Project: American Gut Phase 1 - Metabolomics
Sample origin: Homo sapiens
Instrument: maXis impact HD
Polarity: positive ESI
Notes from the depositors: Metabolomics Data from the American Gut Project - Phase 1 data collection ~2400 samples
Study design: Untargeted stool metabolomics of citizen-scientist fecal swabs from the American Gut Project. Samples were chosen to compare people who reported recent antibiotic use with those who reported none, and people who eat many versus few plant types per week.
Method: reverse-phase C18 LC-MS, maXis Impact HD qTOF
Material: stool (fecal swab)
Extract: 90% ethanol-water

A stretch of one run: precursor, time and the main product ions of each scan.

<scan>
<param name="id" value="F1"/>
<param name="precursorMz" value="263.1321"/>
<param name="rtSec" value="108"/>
<mz>102.0902 116.0696 144.0675 149.0519 159.0929 176.0685 212.0344 220.0654 259.0413 261.1288</mz>
<y>4.7 4.1 2.9 3.3 3.9 2.9 2.8 3.6 3.2 100.0</y>
</scan>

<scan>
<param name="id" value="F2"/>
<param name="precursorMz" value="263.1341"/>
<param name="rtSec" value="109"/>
<mz>104.0477 189.0670 215.0163 245.8963 246.1453 246.9720 248.1237 258.0262 261.1304 263.1363</mz>
<y>3.9 3.4 3.0 3.3 3.7 3.9 3.5 3.6 100.0 39.7</y>
</scan>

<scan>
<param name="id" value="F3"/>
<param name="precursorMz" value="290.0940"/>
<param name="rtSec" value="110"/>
<mz>116.0688 129.1040 131.0502 140.0316 146.0507 163.0028 195.1018 231.0894 288.1989 290.0918</mz>
<y>36.8 44.2 30.5 29.5 41.1 35.8 41.1 32.6 32.6 100.0</y>
</scan>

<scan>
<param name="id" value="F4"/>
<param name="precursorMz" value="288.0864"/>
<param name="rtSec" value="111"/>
<mz>150.0946 187.0734 187.1030 212.9155 217.8621 227.0724 230.0473 259.1492 280.1183 288.0854</mz>
<y>58.2 54.5 67.3 50.9 52.7 56.3 63.6 58.2 100.0 80.0</y>
</scan>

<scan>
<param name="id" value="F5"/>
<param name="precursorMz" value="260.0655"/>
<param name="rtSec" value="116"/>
<mz>84.0433 86.0929 145.0763 152.1418 170.0634 188.0681 208.0274 214.0666 233.0717 260.0663</mz>
<y>8.4 11.4 14.9 9.6 69.0 100.0 10.7 18.9 13.3 25.2</y>
</scan>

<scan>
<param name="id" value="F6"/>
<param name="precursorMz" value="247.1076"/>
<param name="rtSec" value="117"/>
<mz>126.0512 130.0638 144.0820 156.0811 168.0766 174.0920 203.1119 229.0918 230.0826 247.1047</mz>
<y>9.5 18.7 21.6 79.4 9.3 30.5 9.8 20.8 32.8 100.0</y>
</scan>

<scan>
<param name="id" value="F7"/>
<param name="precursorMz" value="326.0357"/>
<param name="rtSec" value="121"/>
<mz>233.0296 246.0432 252.0035 260.0198 261.0266 264.0058 279.9962 295.0199 308.0322 326.0335</mz>
<y>22.2 27.1 14.8 19.5 32.1 20.5 54.8 31.8 34.3 100.0</y>
</scan>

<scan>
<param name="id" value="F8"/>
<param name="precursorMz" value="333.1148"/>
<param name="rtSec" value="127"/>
<mz>83.0442 165.0979 224.9515 245.1298 250.9377 275.1069 313.2046 328.7891 331.1211 333.1115</mz>
<y>7.9 8.5 7.5 10.1 6.9 9.5 7.7 12.4 11.2 100.0</y>
</scan>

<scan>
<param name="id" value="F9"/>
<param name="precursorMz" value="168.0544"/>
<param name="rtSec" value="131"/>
<mz>76.9733 84.9581 122.0373 126.0499 139.0516 143.9981 145.0169 151.1000 163.0308 168.0556</mz>
<y>7.0 29.0 6.0 10.4 19.8 7.6 4.3 5.1 5.2 100.0</y>
</scan>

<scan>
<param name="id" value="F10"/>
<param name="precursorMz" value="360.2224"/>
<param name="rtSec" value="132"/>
<mz>87.0423 116.0718 118.0834 131.0698 133.0849 175.0976 197.1304 215.1359 219.1219 307.1736</mz>
<y>44.4 15.1 15.8 35.3 14.5 15.6 17.2 18.3 35.7 100.0</y>
</scan>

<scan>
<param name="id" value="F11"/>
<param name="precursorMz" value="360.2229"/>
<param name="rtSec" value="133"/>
<mz>87.0433 116.0684 131.0699 175.0962 215.1404 219.1187 307.1747 308.1790 341.2171 360.2199</mz>
<y>100.0 54.3 32.7 36.4 21.4 68.8 83.5 35.7 21.9 29.9</y>
</scan>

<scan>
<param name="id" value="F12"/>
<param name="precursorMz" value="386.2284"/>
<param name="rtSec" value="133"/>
<mz>113.1151 158.9284 166.0980 195.1404 314.1184 318.1448 340.2188 341.2091 370.2153 386.2298</mz>
<y>10.9 9.9 9.9 13.8 10.6 14.4 22.1 14.1 11.5 100.0</y>
</scan>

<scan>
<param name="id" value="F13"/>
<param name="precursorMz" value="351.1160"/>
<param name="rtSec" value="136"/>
<mz>86.0979 173.1276 183.0805 201.1243 249.0996 250.0892 317.1199 332.0428 349.1821 351.1146</mz>
<y>10.2 5.4 6.4 5.4 5.1 4.7 5.3 6.0 10.6 100.0</y>
</scan>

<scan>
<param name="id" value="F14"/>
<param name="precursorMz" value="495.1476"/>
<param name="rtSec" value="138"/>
<mz>201.0943 221.0097 244.1058 254.0428 288.1174 304.0659 358.1808 375.2032 444.2406 495.1479</mz>
<y>14.3 10.7 11.6 10.7 11.3 10.7 11.3 22.7 10.7 100.0</y>
</scan>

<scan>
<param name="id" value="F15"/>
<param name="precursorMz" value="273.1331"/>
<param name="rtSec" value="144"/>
<mz>84.0805 103.0558 180.0801 197.0597 205.0617 205.0875 234.0544 251.0908 255.0860 273.1304</mz>
<y>12.8 6.5 5.3 6.3 5.3 5.3 6.9 8.2 5.7 100.0</y>
</scan>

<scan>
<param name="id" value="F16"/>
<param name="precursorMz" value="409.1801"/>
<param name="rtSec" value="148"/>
<mz>152.0703 275.1135 360.9779 407.1887 409.1823</mz>
<y>2.3 2.8 2.2 100.0 55.5</y>
</scan>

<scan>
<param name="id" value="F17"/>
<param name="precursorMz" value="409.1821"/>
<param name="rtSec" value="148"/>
<mz>120.0837 139.0439 213.0295 226.1520 295.1546 299.1264 407.1898 409.1842</mz>
<y>1.3 1.9 1.4 1.3 1.5 1.9 65.5 100.0</y>
</scan>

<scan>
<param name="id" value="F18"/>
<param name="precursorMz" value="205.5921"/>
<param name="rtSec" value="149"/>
<mz>84.0828 126.0443 139.0525 145.0164 148.0572 161.0648 163.0265 181.0358 183.0779 189.0407</mz>
<y>6.8 13.6 10.8 6.9 11.1 81.1 23.5 9.1 100.0 13.1</y>
</scan>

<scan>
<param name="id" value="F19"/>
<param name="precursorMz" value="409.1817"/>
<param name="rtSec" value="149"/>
<mz>349.1825 407.1890 409.1853</mz>
<y>12.0 100.0 17.8</y>
</scan>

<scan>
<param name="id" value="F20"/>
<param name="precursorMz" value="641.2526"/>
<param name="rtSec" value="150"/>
<mz>89.0584 133.0867 156.0128 177.1121 221.1339 271.0311 371.2272 372.2322 373.2363 638.2489</mz>
<y>16.3 29.6 11.5 9.0 3.4 16.2 100.0 14.0 5.7 3.8</y>
</scan>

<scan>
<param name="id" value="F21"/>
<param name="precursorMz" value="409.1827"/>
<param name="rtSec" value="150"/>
<mz>349.1822 350.1879 407.1887</mz>
<y>10.6 2.2 100.0</y>
</scan>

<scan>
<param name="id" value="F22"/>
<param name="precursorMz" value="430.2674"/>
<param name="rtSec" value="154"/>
<mz>89.0582 103.0392 133.0856 147.0620 177.1112 221.1395 283.1777 327.1996 415.2526 416.2601</mz>
<y>36.5 2.6 42.4 4.3 18.6 10.8 3.6 4.0 100.0 11.1</y>
</scan>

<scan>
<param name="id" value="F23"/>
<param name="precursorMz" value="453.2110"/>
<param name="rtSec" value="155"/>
<mz>141.0621 236.0969 407.1844 451.2160 453.2111</mz>
<y>2.1 1.8 3.0 79.8 100.0</y>
</scan>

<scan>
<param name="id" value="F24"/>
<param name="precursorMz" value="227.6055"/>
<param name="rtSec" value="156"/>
<mz>126.0458 145.0157 161.0639 163.0269 183.0769 189.0419 205.0914 207.0519 208.0591 225.0625</mz>
<y>8.4 15.6 31.7 22.4 50.4 9.0 100.0 32.5 6.9 10.6</y>
</scan>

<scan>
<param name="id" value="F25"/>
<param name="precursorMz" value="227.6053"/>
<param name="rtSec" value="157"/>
<mz>139.0516 145.0177 158.1604 161.0652 163.0238 180.1030 183.0774 189.0453 205.0903 207.0523</mz>
<y>24.0 20.1 9.7 31.2 24.3 10.3 32.8 12.2 100.0 47.7</y>
</scan>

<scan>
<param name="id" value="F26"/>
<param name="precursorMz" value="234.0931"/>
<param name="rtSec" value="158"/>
<mz>130.0470 161.0640 174.0717 189.0394 196.0793 205.0912 207.0556 210.0604 210.8947 234.0938</mz>
<y>9.8 20.7 23.1 13.3 13.6 18.8 18.3 12.4 10.0 100.0</y>
</scan>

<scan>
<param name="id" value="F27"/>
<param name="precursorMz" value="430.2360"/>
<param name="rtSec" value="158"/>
<mz>87.0434 89.0589 103.0376 133.0852 177.1117 221.1372 327.2009 371.2298 415.2535 416.2566</mz>
<y>2.7 30.3 4.1 40.5 18.7 5.9 3.3 3.4 100.0 10.5</y>
</scan>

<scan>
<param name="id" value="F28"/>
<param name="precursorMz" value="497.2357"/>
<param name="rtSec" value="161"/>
<mz>189.9688 229.1561 241.1086 303.0938 307.3548 393.2031 456.7334 495.1636 495.2400 497.2355</mz>
<y>1.4 2.0 1.4 1.6 1.5 2.2 1.3 2.8 64.7 100.0</y>
</scan>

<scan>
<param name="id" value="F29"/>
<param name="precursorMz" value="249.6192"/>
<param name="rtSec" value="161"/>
<mz>139.0515 161.0655 163.0302 181.0379 183.0771 196.0863 205.0887 207.0547 227.1026 233.0675</mz>
<y>13.8 28.5 13.1 9.8 15.2 17.5 17.2 36.4 100.0 21.3</y>
</scan>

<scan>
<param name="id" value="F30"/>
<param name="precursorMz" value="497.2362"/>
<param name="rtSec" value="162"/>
<mz>495.2401 497.2357</mz>
<y>83.5 100.0</y>
</scan>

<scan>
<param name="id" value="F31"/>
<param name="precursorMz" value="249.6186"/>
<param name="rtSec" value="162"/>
<mz>139.0516 161.0642 163.0288 181.0384 183.0773 196.0879 205.0930 207.0534 227.1030 233.0683</mz>
<y>21.0 27.5 22.5 12.2 32.0 12.8 41.5 61.3 100.0 29.1</y>
</scan>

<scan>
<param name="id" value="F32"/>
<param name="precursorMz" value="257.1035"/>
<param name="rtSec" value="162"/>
<mz>147.0392 148.0386 160.0463 161.0646 174.0756 183.0759 196.0843 213.1318 225.0632 257.1043</mz>
<y>35.0 11.0 16.1 13.8 22.9 17.5 17.5 11.6 12.7 100.0</y>
</scan>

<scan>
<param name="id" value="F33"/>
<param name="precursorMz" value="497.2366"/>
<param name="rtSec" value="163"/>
<mz>437.2389 495.2410 497.2386</mz>
<y>7.3 100.0 21.2</y>
</scan>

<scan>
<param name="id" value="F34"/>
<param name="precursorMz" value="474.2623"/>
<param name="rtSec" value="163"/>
<mz>89.0589 103.0379 133.0853 177.1116 221.1383 265.1646 371.2299 415.2539 459.2804 460.2838</mz>
<y>28.7 2.4 31.2 15.0 5.1 2.9 2.8 3.1 100.0 13.2</y>
</scan>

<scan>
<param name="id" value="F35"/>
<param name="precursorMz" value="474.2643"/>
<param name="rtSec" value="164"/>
<mz>89.0588 103.0384 133.0851 177.1119 221.1389 309.1920 371.2269 415.2534 459.2796 460.2830</mz>
<y>33.2 4.6 37.1 19.7 5.4 2.7 2.7 2.8 100.0 14.7</y>
</scan>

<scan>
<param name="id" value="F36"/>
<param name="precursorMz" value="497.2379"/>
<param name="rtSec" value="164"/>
<mz>437.2345 495.2406 497.2396</mz>
<y>11.8 100.0 8.8</y>
</scan>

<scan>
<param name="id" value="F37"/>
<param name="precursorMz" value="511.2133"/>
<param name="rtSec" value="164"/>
<mz>133.0620 154.0649 267.1354 437.1811 451.2184 500.2383 507.0459 508.3209 509.2180 511.2155</mz>
<y>6.2 6.2 9.9 6.9 7.5 8.5 6.5 8.2 100.0 74.3</y>
</scan>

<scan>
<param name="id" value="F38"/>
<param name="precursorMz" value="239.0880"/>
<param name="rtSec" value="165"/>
<mz>79.0530 120.0765 150.0863 177.0973 180.9859 220.0954 220.1263 220.1554 229.0371 239.0912</mz>
<y>11.8 11.1 9.4 13.9 11.8 9.7 13.5 10.8 13.9 100.0</y>
</scan>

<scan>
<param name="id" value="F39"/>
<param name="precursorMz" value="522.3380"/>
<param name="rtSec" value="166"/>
<mz>89.0588 133.0853 177.1113 221.1382 265.1639 503.3059 504.3102 505.3132 520.3330 522.3380</mz>
<y>40.2 39.9 20.0 7.2 3.8 100.0 21.0 4.9 92.8 5.0</y>
</scan>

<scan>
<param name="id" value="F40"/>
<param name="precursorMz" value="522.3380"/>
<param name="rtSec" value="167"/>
<mz>89.0588 133.0851 177.1111 221.1377 265.1631 503.3058 504.3094 505.3102 520.3327 522.3376</mz>
<y>43.3 47.1 22.6 7.3 3.8 100.0 22.6 5.2 94.9 4.4</y>
</scan>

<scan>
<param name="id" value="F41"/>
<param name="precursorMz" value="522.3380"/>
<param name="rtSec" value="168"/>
<mz>89.0588 133.0853 177.1113 221.1372 265.1641 503.3061 504.3093 505.3112 520.3326 522.3374</mz>
<y>33.6 39.6 19.6 6.7 3.3 100.0 20.8 5.3 96.5 4.4</y>
</scan>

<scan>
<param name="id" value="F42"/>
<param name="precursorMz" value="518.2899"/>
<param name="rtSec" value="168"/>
<mz>87.0433 89.0588 133.0851 177.1116 221.1378 265.1622 309.1895 459.2780 503.3057 504.3082</mz>
<y>2.4 30.5 37.9 17.2 4.8 3.9 2.8 2.5 100.0 16.2</y>
</scan>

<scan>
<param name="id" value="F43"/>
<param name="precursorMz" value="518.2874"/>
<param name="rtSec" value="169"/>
<mz>87.0430 89.0590 103.0375 133.0848 177.1113 221.1375 265.1618 309.1895 503.3056 504.3105</mz>
<y>3.0 31.8 3.8 37.7 16.1 6.4 3.7 2.6 100.0 16.2</y>
</scan>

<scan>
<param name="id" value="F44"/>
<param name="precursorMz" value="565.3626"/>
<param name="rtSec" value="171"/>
<mz>87.0439 89.0589 133.0852 177.1116 221.1375 265.1643 547.3321 548.3349 549.3376 565.3625</mz>
<y>3.8 40.0 42.0 21.7 7.3 4.3 100.0 30.2 7.3 48.0</y>
</scan>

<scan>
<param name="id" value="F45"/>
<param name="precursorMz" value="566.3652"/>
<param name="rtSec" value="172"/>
<mz>89.0588 133.0852 177.1117 221.1381 265.1638 547.3326 548.3357 549.3392 564.3593 566.3656</mz>
<y>25.2 28.9 14.3 4.8 3.3 66.9 16.8 4.0 100.0 5.7</y>
</scan>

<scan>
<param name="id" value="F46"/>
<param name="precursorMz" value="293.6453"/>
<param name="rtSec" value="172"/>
<mz>145.0160 161.0627 163.0303 189.0428 196.0857 207.0527 233.0703 249.1164 251.0795 271.1309</mz>
<y>16.9 15.3 20.9 20.5 31.4 33.6 41.1 14.7 47.8 100.0</y>
</scan>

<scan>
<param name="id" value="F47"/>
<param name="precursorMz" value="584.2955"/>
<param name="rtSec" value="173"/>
<mz>231.0876 275.1106 363.1576 430.2277 476.2383 525.2910 581.2775 581.3613 582.3911 584.2963</mz>
<y>4.7 3.2 4.3 3.1 2.9 30.4 4.0 3.6 3.4 100.0</y>
</scan>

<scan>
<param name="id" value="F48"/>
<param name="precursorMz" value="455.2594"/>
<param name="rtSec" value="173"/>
<mz>89.0608 116.0674 133.0865 153.0320 179.0450 209.0984 228.1302 438.2386 449.2236 453.2563</mz>
<y>31.9 32.2 27.1 24.0 25.0 22.6 20.9 100.0 38.4 29.1</y>
</scan>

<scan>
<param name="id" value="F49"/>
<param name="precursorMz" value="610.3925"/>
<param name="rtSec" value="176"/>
<mz>87.0436 89.0591 133.0853 177.1115 221.1375 591.3592 592.3629 593.3636 608.3859 610.3912</mz>
<y>2.6 23.7 26.7 9.6 2.6 41.7 11.9 2.7 100.0 5.7</y>
</scan>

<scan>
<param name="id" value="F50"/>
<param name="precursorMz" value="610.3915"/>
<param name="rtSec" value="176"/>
<mz>87.0433 89.0589 133.0852 177.1118 221.1380 591.3595 592.3620 593.3655 608.3860 610.3920</mz>
<y>2.3 21.5 23.7 10.2 3.3 44.5 12.1 2.8 100.0 7.2</y>
</scan>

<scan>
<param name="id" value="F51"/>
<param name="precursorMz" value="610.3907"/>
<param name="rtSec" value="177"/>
<mz>89.0590 133.0852 177.1113 221.1373 591.3590 592.3625 593.3628 608.3854 610.3910</mz>
<y>16.3 20.4 9.8 3.1 44.1 12.3 2.8 100.0 6.7</y>
</scan>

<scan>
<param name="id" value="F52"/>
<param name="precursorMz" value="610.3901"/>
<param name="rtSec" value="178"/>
<mz>89.0589 133.0854 177.1116 221.1360 591.3588 592.3617 593.3660 608.3851 610.3893</mz>
<y>17.0 21.1 7.5 2.9 42.5 11.2 2.2 100.0 6.7</y>
</scan>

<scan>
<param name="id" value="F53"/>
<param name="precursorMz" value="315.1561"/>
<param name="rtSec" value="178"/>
<mz>89.0573 133.0853 166.0909 177.1085 189.0392 207.0481 233.0705 251.0835 293.1428 315.1571</mz>
<y>10.4 18.2 7.0 7.3 5.1 6.8 5.8 6.3 7.8 100.0</y>
</scan>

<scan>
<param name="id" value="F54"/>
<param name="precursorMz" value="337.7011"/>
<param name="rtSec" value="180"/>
<mz>89.0591 133.0854 144.0776 166.0913 177.1115 188.1027 210.1167 251.0824 277.0925 315.1537</mz>
<y>100.0 41.1 36.3 59.4 20.6 34.3 20.5 20.1 18.3 29.9</y>
</scan>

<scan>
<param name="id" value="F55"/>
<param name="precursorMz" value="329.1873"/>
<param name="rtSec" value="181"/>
<mz>87.0420 89.0598 90.0646 133.0854 134.0878 144.0762 155.0964 166.0885 177.1103 188.1033</mz>
<y>10.2 100.0 9.3 51.8 10.8 32.5 13.2 33.2 16.7 20.2</y>
</scan>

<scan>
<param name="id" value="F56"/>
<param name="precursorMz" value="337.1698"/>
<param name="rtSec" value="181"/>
<mz>89.0583 133.0852 166.0885 177.1103 188.1041 251.0790 315.1574 318.1972 329.1883 337.1697</mz>
<y>18.7 14.6 8.9 6.6 4.7 5.4 9.4 5.3 5.5 100.0</y>
</scan>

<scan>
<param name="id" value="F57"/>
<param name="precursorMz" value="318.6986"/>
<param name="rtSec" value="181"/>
<mz>80.0538 89.0591 102.0668 124.0797 133.0853 146.0930 155.0982 177.1111 199.1258 221.1386</mz>
<y>13.2 100.0 21.7 19.7 90.7 11.5 28.2 41.3 7.8 7.1</y>
</scan>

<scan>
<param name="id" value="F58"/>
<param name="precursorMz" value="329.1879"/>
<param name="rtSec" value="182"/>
<mz>89.0582 90.0606 124.0777 133.0854 144.0762 155.0964 166.0909 177.1105 188.1040 204.0633</mz>
<y>100.0 8.4 7.7 96.0 29.7 14.5 32.2 29.7 25.0 7.8</y>
</scan>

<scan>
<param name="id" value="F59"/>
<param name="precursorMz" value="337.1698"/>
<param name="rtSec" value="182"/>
<mz>89.0590 133.0854 144.0770 164.0700 166.0905 177.1115 188.1034 210.1204 221.1369 337.1704</mz>
<y>30.0 14.6 11.8 10.1 16.1 11.0 10.8 6.8 9.6 100.0</y>
</scan>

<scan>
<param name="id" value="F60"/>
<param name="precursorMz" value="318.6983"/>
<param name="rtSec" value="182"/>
<mz>80.0539 89.0586 102.0675 124.0806 133.0851 146.0930 155.0989 177.1114 196.0983 199.1254</mz>
<y>20.7 95.4 19.1 23.6 100.0 11.4 34.2 33.3 9.4 11.3</y>
</scan>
